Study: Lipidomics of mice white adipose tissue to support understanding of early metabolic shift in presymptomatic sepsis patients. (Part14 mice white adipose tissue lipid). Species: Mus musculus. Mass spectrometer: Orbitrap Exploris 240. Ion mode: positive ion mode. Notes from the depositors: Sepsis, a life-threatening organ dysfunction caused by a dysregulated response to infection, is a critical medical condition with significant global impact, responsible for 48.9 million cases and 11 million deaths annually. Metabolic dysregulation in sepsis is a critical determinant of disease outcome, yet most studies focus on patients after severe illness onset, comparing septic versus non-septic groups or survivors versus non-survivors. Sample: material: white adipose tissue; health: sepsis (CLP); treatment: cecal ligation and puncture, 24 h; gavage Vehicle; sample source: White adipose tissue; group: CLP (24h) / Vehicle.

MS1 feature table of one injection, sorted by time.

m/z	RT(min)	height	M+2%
690.602	13.98	1.0e6	-
1297.236	13.98	7.8e5	-
695.559	13.98	6.2e5	-
713.512	13.98	4.4e5	-
429.089	13.98	3.5e5	-
554.176	13.98	3.4e5	-
1068.366	13.99	2.5e6	73
1236.177	13.99	2.5e6	-
718.598	13.99	2.0e6	26
1082.370	13.99	1.6e6	84
1081.362	13.99	1.2e6	-
739.525	13.99	8.2e5	-
723.555	13.99	7.2e5	-
697.537	13.99	6.9e5	-
964.252	13.99	6.8e5	-
774.661	13.99	5.8e5	-
760.646	13.99	5.2e5	-
936.305	13.99	5.1e5	-
998.288	13.99	5.1e5	104
828.649	13.99	4.2e5	-
1067.350	13.99	3.3e5	-
748.644	13.99	3.3e5	-
1278.221	13.99	3.0e5	-
708.512	14.00	2.6e6	-
564.644	14.00	2.1e6	-
1114.341	14.00	1.4e6	51
1112.339	14.00	1.3e6	-
818.226	14.00	1.1e6	59
746.630	14.00	7.6e5	-
605.512	14.00	3.9e5	-
982.294	14.00	3.4e5	-
1357.253	14.00	3.3e5	-
730.621	14.02	5.7e5	-
1072.304	14.02	3.7e5	-
686.520	14.02	2.9e5	-
836.660	14.03	8.5e5	-
815.682	14.03	8.5e5	-
628.551	14.03	6.8e5	-
633.506	14.03	3.7e5	-
967.319	14.03	3.2e5	-
